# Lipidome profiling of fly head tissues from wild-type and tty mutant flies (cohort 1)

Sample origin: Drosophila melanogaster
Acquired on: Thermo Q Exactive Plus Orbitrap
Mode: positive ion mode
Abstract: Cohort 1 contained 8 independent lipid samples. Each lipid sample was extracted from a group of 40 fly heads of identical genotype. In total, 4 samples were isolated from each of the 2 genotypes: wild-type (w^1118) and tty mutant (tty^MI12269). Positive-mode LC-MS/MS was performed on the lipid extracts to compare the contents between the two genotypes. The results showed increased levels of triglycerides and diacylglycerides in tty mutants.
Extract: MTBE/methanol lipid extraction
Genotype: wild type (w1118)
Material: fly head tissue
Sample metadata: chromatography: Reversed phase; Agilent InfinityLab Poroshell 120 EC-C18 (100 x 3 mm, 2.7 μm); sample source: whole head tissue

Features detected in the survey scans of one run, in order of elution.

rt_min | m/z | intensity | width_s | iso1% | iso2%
10.76 | 379.336 | 4.4e5 | 25 | 34 | 5
10.76 | 427.321 | 3.7e5 | 14 | 31 | 5
10.76 | 381.370 | 2.2e5 | 11 | - | -
10.76 | 386.326 | 1.9e5 | 13 | 24 | -
10.76 | 636.424 | 1.9e5 | 15 | 30 | -
10.76 | 368.425 | 1.2e5 | 13 | - | -
10.76 | 400.323 | 1.2e5 | 11 | 24 | -
10.76 | 402.358 | 1.1e5 | 13 | 25 | -
10.76 | 353.200 | 6.7e4 | 11 | - | -
10.76 | 449.303 | 6.6e4 | 13 | - | -
10.78 | 323.256 | 5.8e4 | 12 | - | -
10.79 | 395.256 | 7.4e4 | 18 | - | -
10.80 | 337.271 | 7.6e4 | 17 | - | -
10.80 | 517.473 | 6.7e4 | 27 | 45 | -
10.82 | 327.289 | 1.1e5 | 25 | - | -
10.83 | 326.305 | 1.4e5 | 11 | - | -
10.83 | 425.305 | 8.3e4 | 11 | 37 | -
10.83 | 563.266 | 7.3e4 | 14 | - | -
10.83 | 450.334 | 7.2e4 | 21 | - | -
10.84 | 491.330 | 2.9e5 | 12 | 17 | -
10.84 | 346.295 | 6.6e4 | 26 | - | -
10.84 | 382.355 | 6.4e4 | 29 | - | -
10.87 | 539.349 | 4.7e5 | 11 | 31 | 5
10.87 | 387.304 | 2.7e5 | 11 | 22 | -
10.87 | 512.309 | 2.4e5 | 12 | 27 | -
10.87 | 381.352 | 2.1e5 | 26 | - | -
10.87 | 345.300 | 1.9e5 | 12 | - | -
10.87 | 367.282 | 1.4e5 | 12 | - | -
10.88 | 362.326 | 7.6e4 | 16 | 21 | -
10.88 | 604.472 | 7.1e4 | 10 | - | -
10.90 | 327.326 | 9.3e4 | 16 | - | -
10.93 | 482.421 | 1.2e5 | 17 | - | -
10.94 | 323.295 | 1.5e5 | 18 | - | -
10.95 | 473.431 | 2.5e5 | 10 | 31 | -
10.95 | 487.447 | 1.4e5 | 9 | 32 | -
10.95 | 355.284 | 8.7e4 | 14 | - | -
10.98 | 361.331 | 7.9e4 | 15 | - | -
10.98 | 378.358 | 6.3e4 | 18 | - | -
11.01 | 580.398 | 1.4e5 | 17 | 36 | -
11.01 | 356.316 | 6.2e4 | 12 | - | -
11.01 | 386.399 | 5.8e4 | 13 | - | -
11.02 | 725.414 | 8.5e4 | 11 | - | -
11.03 | 566.368 | 1.8e5 | 12 | - | -
11.04 | 379.216 | 8.8e4 | 13 | - | -
11.05 | 637.306 | 6.8e5 | 11 | 39 | 8
11.05 | 738.426 | 1.5e5 | 11 | 48 | 12
11.05 | 443.352 | 1.5e5 | 11 | 36 | -
11.05 | 569.379 | 7.6e4 | 7 | 27 | -
11.05 | 630.488 | 7.0e4 | 13 | - | -
11.06 | 565.365 | 5.6e5 | 12 | - | -
11.06 | 413.320 | 3.2e5 | 11 | 27 | -
11.06 | 724.411 | 2.2e5 | 10 | - | -
11.06 | 319.203 | 1.9e5 | 16 | - | -
11.06 | 409.310 | 1.1e5 | 62 | - | -
11.06 | 525.372 | 7.7e4 | 10 | 39 | -
11.06 | 588.440 | 7.3e4 | 12 | 41 | -
11.06 | 572.353 | 6.3e4 | 11 | - | -
11.06 | 319.195 | 6.3e4 | 12 | - | -
11.06 | 599.435 | 6.1e4 | 9 | 36 | -
11.06 | 363.253 | 6.0e4 | 15 | - | -
11.07 | 360.311 | 1.8e5 | 10 | 19 | -
11.07 | 326.215 | 1.2e5 | 13 | - | -
11.07 | 416.337 | 8.6e4 | 12 | 22 | -
11.07 | 339.163 | 7.0e4 | 12 | - | -
11.07 | 395.389 | 6.9e4 | 15 | - | -
11.08 | 605.452 | 1.3e5 | 10 | 47 | -
11.08 | 512.395 | 6.4e4 | 11 | - | -
11.08 | 330.113 | 9.0e4 | 11 | 24 | -
11.09 | 325.211 | 5.8e5 | 15 | - | -
11.09 | 464.295 | 2.7e5 | 11 | 42 | 7
11.09 | 337.167 | 1.8e5 | 12 | - | -
11.09 | 328.321 | 1.7e5 | 12 | 21 | -
11.09 | 531.489 | 1.4e5 | 13 | 40 | -
11.09 | 441.219 | 1.3e5 | 10 | - | -
11.09 | 436.264 | 9.7e4 | 10 | 41 | -
11.09 | 354.270 | 6.6e4 | 13 | - | -
11.10 | 300.290 | 1.5e5 | 10 | - | -
11.10 | 305.245 | 1.0e5 | 10 | 22 | -
11.10 | 462.357 | 6.6e4 | 12 | 35 | -
11.11 | 460.350 | 5.8e4 | 12 | - | -
11.12 | 301.293 | 7.0e4 | 11 | - | -
11.13 | 365.320 | 1.2e5 | 11 | 31 | -
11.13 | 421.244 | 1.0e5 | 11 | - | -
11.13 | 337.307 | 8.1e4 | 16 | 27 | -
11.14 | 568.192 | 6.4e4 | 13 | 41 | -
11.14 | 353.266 | 3.1e5 | 14 | - | -
11.14 | 459.347 | 1.9e5 | 13 | - | -
11.14 | 470.421 | 1.5e5 | 13 | 31 | -
11.14 | 506.342 | 7.1e4 | 11 | - | -
11.16 | 408.309 | 2.5e5 | 11 | - | -
11.17 | 411.326 | 6.8e5 | 15 | 32 | 5
11.17 | 393.315 | 3.9e5 | 21 | - | -
11.18 | 360.347 | 1.9e5 | 16 | 23 | -
11.18 | 519.489 | 1.5e5 | 10 | 37 | -
11.18 | 350.305 | 1.1e5 | 10 | 24 | -
11.18 | 498.431 | 9.5e4 | 11 | - | -
11.18 | 676.454 | 6.8e4 | 15 | - | -
11.18 | 512.446 | 6.4e4 | 12 | 44 | -
11.19 | 431.384 | 3.2e5 | 12 | 25 | -
11.19 | 473.431 | 3.0e5 | 11 | 29 | 5
11.20 | 436.400 | 9.7e4 | 15 | - | -
11.20 | 317.305 | 7.8e4 | 11 | - | -
11.21 | 394.319 | 1.2e5 | 21 | - | -
11.21 | 487.447 | 1.5e5 | 11 | - | -
11.22 | 539.295 | 6.3e4 | 12 | - | -
11.25 | 644.426 | 6.3e4 | 18 | - | -
11.27 | 532.338 | 7.5e4 | 10 | - | -
11.27 | 351.323 | 4.5e5 | 13 | 22 | -
11.27 | 622.444 | 4.1e5 | 15 | 35 | -
11.27 | 510.356 | 3.3e5 | 13 | 30 | 5
11.27 | 418.389 | 6.9e4 | 13 | - | -
11.28 | 346.368 | 2.7e5 | 13 | 24 | -
11.29 | 606.413 | 6.4e4 | 20 | 41 | -
11.31 | 923.323 | 2.9e5 | 12 | 61 | 20
11.31 | 693.455 | 7.3e4 | 14 | - | -
11.32 | 423.344 | 7.5e4 | 14 | - | -
11.33 | 434.376 | 3.1e5 | 10 | 29 | 32
11.33 | 371.307 | 2.5e5 | 11 | 36 | -
11.33 | 958.457 | 2.3e5 | 8 | 58 | 23
11.33 | 583.416 | 9.5e4 | 14 | 25 | -
11.33 | 587.368 | 7.5e4 | 15 | - | -
11.33 | 315.232 | 9.5e4 | 11 | 24 | -
11.34 | 943.421 | 1.1e5 | 10 | 63 | 24
11.34 | 399.326 | 8.2e4 | 11 | - | -
11.34 | 356.292 | 5.8e4 | 15 | - | -
11.35 | 411.300 | 6.0e5 | 11 | - | -
11.35 | 375.305 | 4.1e5 | 15 | 33 | -
11.35 | 904.872 | 3.5e5 | 7 | 125 | -
11.35 | 334.310 | 3.3e5 | 16 | 24 | -
11.35 | 916.410 | 2.4e5 | 11 | 59 | -
11.35 | 383.352 | 2.1e5 | 14 | - | -
11.35 | 907.851 | 2.0e5 | 8 | 27 | -
11.35 | 688.499 | 2.0e5 | 12 | 40 | -
11.35 | 373.304 | 8.4e4 | 10 | - | -
11.36 | 335.331 | 5.7e5 | 12 | 26 | -
11.36 | 902.896 | 5.5e5 | 7 | 22 | -
11.36 | 317.320 | 2.7e5 | 12 | 29 | -
11.36 | 526.410 | 1.2e5 | 15 | - | -
11.37 | 306.277 | 1.2e5 | 16 | 21 | -
11.37 | 399.265 | 7.5e4 | 11 | 38 | -
11.37 | 577.434 | 6.7e4 | 13 | - | -
11.37 | 500.386 | 6.0e4 | 11 | - | -
11.38 | 413.297 | 1.8e5 | 11 | 30 | -
11.38 | 412.303 | 1.7e5 | 10 | - | -
11.38 | 467.409 | 1.2e5 | 16 | 38 | -
11.38 | 355.216 | 9.4e4 | 12 | - | -
11.39 | 582.413 | 2.6e5 | 14 | - | -
11.39 | 488.446 | 1.8e5 | 16 | 41 | -
11.39 | 830.482 | 8.9e4 | 19 | 56 | -
11.39 | 434.326 | 7.0e4 | 9 | - | -
11.39 | 309.315 | 6.6e4 | 28 | - | -
11.40 | 301.211 | 3.2e5 | 13 | - | -
11.40 | 365.136 | 2.4e5 | 23 | 24 | -
11.40 | 343.284 | 2.0e5 | 11 | - | -
11.40 | 337.104 | 1.8e5 | 25 | - | -
11.40 | 569.436 | 1.8e5 | 11 | 42 | -
11.40 | 486.370 | 6.7e4 | 9 | - | -
11.40 | 332.292 | 3.8e5 | 9 | 22 | -
11.40 | 478.178 | 3.4e5 | 12 | 29 | -
11.40 | 450.279 | 1.2e5 | 32 | 42 | -
11.40 | 365.266 | 9.9e4 | 11 | 23 | -
11.41 | 355.368 | 6.5e4 | 14 | - | -
11.41 | 415.273 | 6.0e4 | 11 | - | -
11.42 | 403.342 | 1.1e5 | 8 | - | -
11.42 | 330.300 | 5.8e4 | 11 | - | -
11.43 | 371.101 | 1.2e5 | 13 | 24 | -
11.44 | 580.397 | 2.0e5 | 12 | 40 | -
11.44 | 480.174 | 7.1e4 | 12 | - | -
11.44 | 337.310 | 5.8e4 | 49 | - | -
11.45 | 446.363 | 5.3e5 | 11 | 30 | -
11.45 | 402.339 | 4.2e5 | 9 | - | -
11.45 | 433.335 | 3.6e5 | 12 | 15 | -
11.45 | 407.294 | 1.7e5 | 9 | 23 | -
11.45 | 335.255 | 1.1e5 | 8 | - | -
11.45 | 302.215 | 6.4e4 | 13 | - | -
11.46 | 437.287 | 2.3e5 | 12 | - | -
11.46 | 355.284 | 9.0e4 | 15 | - | -
11.46 | 413.341 | 9.6e4 | 15 | - | -
11.47 | 404.373 | 8.9e4 | 13 | - | -
11.47 | 397.271 | 7.4e4 | 16 | - | -
11.48 | 451.318 | 3.6e5 | 13 | 33 | -
11.49 | 365.314 | 1.4e5 | 11 | - | -
11.49 | 554.405 | 7.7e4 | 11 | 38 | -
11.49 | 545.504 | 6.5e4 | 10 | - | -
11.50 | 311.305 | 4.8e5 | 16 | 22 | -
11.51 | 401.342 | 1.4e5 | 17 | - | -
11.51 | 339.326 | 1.1e5 | 47 | - | -
11.51 | 474.394 | 1.1e5 | 14 | 37 | -
11.51 | 392.373 | 1.0e5 | 12 | - | -
11.51 | 425.305 | 9.4e4 | 13 | - | -
11.51 | 502.410 | 7.7e4 | 13 | - | -
11.52 | 429.336 | 3.3e5 | 16 | 37 | -
11.52 | 738.506 | 6.8e4 | 21 | - | -
11.54 | 551.425 | 2.2e5 | 12 | 46 | 11
11.54 | 568.428 | 1.1e5 | 12 | - | -
11.54 | 554.342 | 6.6e4 | 12 | 47 | -
11.55 | 460.363 | 1.6e5 | 16 | - | -
11.55 | 672.504 | 1.1e5 | 19 | - | -
11.55 | 369.242 | 9.9e4 | 12 | 29 | -
11.55 | 899.466 | 9.1e4 | 6 | 55 | -
11.56 | 822.513 | 2.6e5 | 12 | 49 | 14
11.56 | 545.456 | 1.4e5 | 16 | 42 | -
11.56 | 313.180 | 1.2e5 | 11 | 20 | -
11.56 | 538.145 | 8.5e4 | 24 | 42 | -
11.56 | 506.418 | 8.5e4 | 12 | - | -
11.58 | 877.484 | 5.4e5 | 8 | 52 | -
11.58 | 327.227 | 4.5e5 | 9 | 21 | -
11.58 | 608.429 | 2.2e5 | 16 | 36 | -
11.58 | 827.468 | 1.1e5 | 9 | 47 | -
11.58 | 670.442 | 8.4e4 | 13 | - | -
11.58 | 493.425 | 6.8e4 | 15 | 41 | -
11.59 | 855.502 | 4.1e5 | 11 | 47 | -
11.59 | 351.287 | 4.1e5 | 10 | - | -
11.62 | 648.460 | 5.6e5 | 14 | 37 | -
11.62 | 874.534 | 2.3e5 | 13 | - | -
11.62 | 352.290 | 9.5e4 | 8 | - | -
11.62 | 736.536 | 9.0e4 | 15 | - | -
11.62 | 331.320 | 8.8e4 | 12 | - | -
11.62 | 375.323 | 7.0e4 | 9 | - | -
11.62 | 381.231 | 6.7e4 | 10 | - | -
11.62 | 386.363 | 6.3e4 | 16 | - | -
11.62 | 327.174 | 6.2e4 | 13 | - | -
11.63 | 595.472 | 6.0e5 | 15 | 41 | -
11.63 | 356.279 | 5.9e5 | 11 | - | -
11.63 | 806.490 | 7.7e4 | 14 | - | -
11.63 | 440.446 | 6.5e4 | 21 | - | -
11.63 | 924.544 | 6.4e4 | 18 | - | -
11.63 | 466.535 | 6.3e4 | 12 | 43 | -
11.63 | 456.368 | 6.1e4 | 17 | - | -
11.64 | 636.460 | 8.8e4 | 13 | 38 | -
11.64 | 375.289 | 6.6e4 | 37 | - | -
11.64 | 400.321 | 5.9e4 | 15 | - | -
11.65 | 342.337 | 1.0e5 | 15 | 23 | -
11.65 | 358.308 | 3.6e5 | 9 | - | -
11.66 | 518.358 | 1.1e5 | 11 | - | -
11.66 | 804.483 | 8.9e4 | 8 | - | -
11.67 | 353.341 | 5.8e5 | 11 | 25 | -
11.67 | 545.398 | 5.5e5 | 11 | 38 | 7
11.67 | 510.452 | 5.3e5 | 13 | 38 | 7
11.67 | 730.465 | 3.4e5 | 13 | 39 | -
11.67 | 316.232 | 2.5e5 | 9 | - | -
11.67 | 319.299 | 1.6e5 | 11 | 26 | -
11.67 | 357.283 | 1.2e5 | 9 | - | -
11.67 | 328.206 | 9.8e4 | 9 | - | -
11.67 | 607.552 | 9.7e4 | 8 | 35 | -
11.67 | 568.384 | 7.3e4 | 9 | - | -
11.67 | 824.947 | 6.3e4 | 10 | - | -
11.67 | 597.479 | 6.2e4 | 13 | - | -
11.68 | 381.384 | 2.0e5 | 10 | 34 | -
11.68 | 415.335 | 1.5e5 | 11 | 36 | -
11.68 | 436.399 | 1.4e5 | 11 | 23 | -
11.68 | 419.373 | 1.0e5 | 9 | - | -
11.68 | 453.373 | 9.9e4 | 8 | - | -
11.68 | 331.203 | 6.6e4 | 11 | - | -
11.69 | 400.378 | 7.7e4 | 25 | - | -
11.69 | 398.399 | 6.9e4 | 14 | - | -
11.69 | 589.948 | 6.5e4 | 49 | - | -
11.70 | 824.444 | 4.2e5 | 13 | - | -
11.70 | 567.380 | 1.8e5 | 10 | - | -
11.70 | 351.326 | 1.6e5 | 15 | - | -
11.70 | 784.493 | 1.1e5 | 9 | - | -
11.70 | 312.183 | 8.9e4 | 11 | - | -
11.71 | 354.336 | 1.7e5 | 13 | 25 | -
11.71 | 441.355 | 7.3e4 | 11 | - | -
11.72 | 571.472 | 6.6e5 | 15 | 42 | -
11.72 | 967.484 | 6.1e4 | 8 | - | -
11.72 | 831.502 | 5.4e5 | 11 | 45 | 13
11.72 | 853.483 | 3.9e5 | 11 | 50 | -
11.72 | 818.437 | 2.2e5 | 13 | 54 | 14
11.72 | 414.430 | 2.0e5 | 11 | 24 | -
11.72 | 372.257 | 2.0e5 | 11 | 23 | -
11.72 | 621.460 | 1.9e5 | 12 | 34 | -
11.72 | 450.358 | 1.2e5 | 14 | - | -
11.73 | 493.408 | 6.1e5 | 13 | - | -
11.73 | 798.512 | 4.1e5 | 14 | 45 | -
11.73 | 311.179 | 2.8e5 | 11 | - | -
11.73 | 825.448 | 2.2e5 | 14 | 23 | -
11.74 | 606.413 | 1.6e5 | 15 | 48 | -
11.74 | 337.346 | 1.0e5 | 24 | - | -
11.75 | 603.449 | 2.6e5 | 12 | 36 | -
11.75 | 681.427 | 6.3e4 | 19 | - | -
11.76 | 850.534 | 2.1e5 | 11 | - | -
11.76 | 429.240 | 1.1e5 | 10 | 33 | -
11.76 | 559.520 | 8.3e4 | 12 | - | -
11.76 | 470.448 | 5.9e4 | 9 | - | -
11.76 | 423.308 | 5.9e4 | 10 | - | -
11.77 | 706.465 | 2.5e5 | 12 | - | -
11.78 | 521.456 | 5.1e5 | 18 | - | -
11.78 | 383.315 | 2.1e5 | 13 | 26 | -
11.78 | 494.411 | 1.2e5 | 12 | - | -
11.78 | 355.357 | 7.6e4 | 19 | - | -
11.78 | 464.373 | 4.9e5 | 13 | 32 | -
11.78 | 422.326 | 1.3e5 | 14 | - | -
11.78 | 783.924 | 1.0e5 | 8 | - | -
11.78 | 837.531 | 8.9e4 | 10 | - | -
11.78 | 966.982 | 6.7e4 | 11 | 70 | -
11.79 | 778.463 | 3.3e5 | 9 | 54 | -
11.79 | 418.352 | 1.5e5 | 13 | - | -
11.79 | 559.472 | 8.1e4 | 17 | - | -
11.80 | 750.562 | 6.2e5 | 12 | 51 | 13
11.80 | 324.326 | 1.4e5 | 12 | - | -
11.80 | 783.573 | 9.4e4 | 8 | 57 | -
11.80 | 465.242 | 8.6e4 | 13 | 37 | -
11.80 | 573.478 | 7.2e4 | 13 | - | -
11.80 | 307.299 | 6.6e4 | 21 | - | -
11.80 | 438.349 | 5.9e4 | 9 | - | -
11.81 | 760.512 | 3.0e5 | 11 | - | -
11.81 | 402.358 | 2.5e5 | 12 | 24 | -
11.81 | 710.496 | 2.4e5 | 11 | 43 | -
11.81 | 522.460 | 2.1e5 | 17 | - | -
11.81 | 343.321 | 1.2e5 | 9 | - | -
11.81 | 419.237 | 1.2e5 | 16 | - | -
11.81 | 707.469 | 1.1e5 | 13 | 31 | -
11.81 | 851.465 | 8.7e4 | 6 | 47 | -
11.81 | 715.452 | 7.7e4 | 10 | - | -
11.81 | 753.511 | 7.5e4 | 6 | - | -
11.81 | 344.316 | 6.4e4 | 20 | - | -
11.82 | 459.424 | 7.2e5 | 12 | 16 | -
11.82 | 365.303 | 4.5e5 | 8 | 25 | -
11.82 | 397.346 | 1.7e5 | 12 | - | -
11.82 | 430.389 | 1.3e5 | 13 | 30 | -
11.82 | 407.283 | 1.3e5 | 29 | - | -
11.82 | 693.469 | 9.7e4 | 8 | 32 | -
11.82 | 374.363 | 7.9e4 | 20 | - | -
11.82 | 536.467 | 7.2e4 | 9 | - | -
11.82 | 789.510 | 7.2e4 | 14 | - | -
11.82 | 743.486 | 7.1e4 | 13 | - | -
11.82 | 429.369 | 6.3e4 | 12 | - | -
11.83 | 409.271 | 1.2e5 | 10 | - | -
11.83 | 784.425 | 8.9e4 | 5 | - | -
11.83 | 704.531 | 8.5e4 | 12 | 45 | -
11.83 | 765.468 | 7.4e4 | 7 | - | -
11.84 | 809.508 | 2.4e5 | 11 | 29 | -
11.84 | 902.485 | 8.7e4 | 5 | - | -
11.84 | 759.490 | 7.8e4 | 12 | - | -
11.84 | 574.377 | 7.4e4 | 9 | - | -
11.84 | 447.232 | 6.8e4 | 13 | - | -
11.84 | 398.350 | 6.6e4 | 10 | - | -
11.85 | 895.473 | 2.1e5 | 8 | 49 | 23
11.86 | 788.507 | 1.5e5 | 13 | - | -
11.86 | 431.237 | 1.4e5 | 13 | 34 | -
11.86 | 900.543 | 8.9e4 | 9 | 42 | -
11.86 | 845.458 | 7.3e4 | 8 | - | -
11.87 | 838.523 | 2.1e5 | 10 | - | -
11.87 | 902.575 | 1.7e5 | 10 | 57 | -
11.87 | 901.481 | 1.3e5 | 6 | - | -
11.87 | 827.537 | 1.0e5 | 10 | - | -
11.87 | 860.504 | 1.0e5 | 8 | 63 | -
11.87 | 369.373 | 1.0e5 | 12 | - | -
11.87 | 878.557 | 7.3e4 | 8 | - | -
11.87 | 682.486 | 7.1e4 | 7 | - | -
11.87 | 837.495 | 5.9e4 | 9 | - | -
11.88 | 744.480 | 1.4e5 | 16 | 54 | -
11.88 | 761.516 | 1.3e5 | 11 | - | -
11.88 | 327.317 | 1.1e5 | 9 | - | -
11.88 | 810.489 | 6.3e4 | 14 | - | -
11.88 | 754.501 | 6.2e4 | 30 | - | -
11.89 | 674.475 | 6.8e5 | 16 | - | -
11.89 | 444.405 | 3.7e5 | 12 | 31 | -
11.89 | 365.341 | 1.4e5 | 19 | 37 | -
11.89 | 714.506 | 1.1e5 | 10 | - | -
11.89 | 926.560 | 9.1e4 | 15 | - | -
11.89 | 642.494 | 8.8e4 | 10 | - | -
11.89 | 754.463 | 6.7e4 | 6 | - | -
11.90 | 660.504 | 2.8e5 | 12 | 47 | -
11.90 | 535.472 | 1.9e5 | 14 | 42 | -
11.90 | 795.501 | 1.2e5 | 14 | - | -
11.90 | 364.233 | 1.1e5 | 66 | - | -
11.90 | 676.481 | 6.7e4 | 12 | - | -
11.91 | 836.491 | 1.2e5 | 16 | - | -
11.91 | 839.526 | 1.1e5 | 10 | - | -
11.91 | 327.289 | 2.4e5 | 14 | - | -
11.91 | 498.452 | 2.3e5 | 13 | 40 | -
11.92 | 675.479 | 2.7e5 | 14 | - | -
11.92 | 359.294 | 2.1e5 | 10 | 25 | -
11.92 | 375.304 | 1.5e5 | 13 | 35 | -
11.92 | 827.464 | 6.9e4 | 13 | - | -
11.93 | 730.546 | 4.5e5 | 12 | 39 | -
11.93 | 662.475 | 2.9e5 | 15 | - | -
11.93 | 495.441 | 1.5e5 | 15 | - | -
11.93 | 730.502 | 1.3e5 | 13 | - | -
11.93 | 554.442 | 1.0e5 | 10 | - | -
11.93 | 798.563 | 9.6e4 | 3 | - | -
11.93 | 410.374 | 8.9e4 | 12 | - | -
11.93 | 682.384 | 8.3e4 | 10 | - | -
11.93 | 812.491 | 7.3e4 | 7 | - | -
11.94 | 610.444 | 3.2e5 | 14 | - | -
11.94 | 741.467 | 2.2e5 | 12 | 34 | -
11.94 | 812.527 | 1.8e5 | 17 | - | -
11.94 | 810.540 | 1.4e5 | 10 | 65 | -
11.94 | 764.543 | 1.3e5 | 9 | - | -
11.94 | 752.507 | 1.1e5 | 12 | - | -
11.94 | 710.475 | 7.4e4 | 14 | - | -
11.94 | 598.470 | 6.8e4 | 12 | - | -
11.94 | 548.523 | 6.3e4 | 11 | - | -
11.94 | 601.306 | 5.8e4 | 8 | - | -
11.95 | 883.617 | 9.6e4 | 16 | - | -
11.95 | 672.457 | 8.0e4 | 10 | - | -
11.96 | 717.534 | 7.5e4 | 11 | - | -
11.96 | 591.947 | 7.3e4 | 46 | - | -
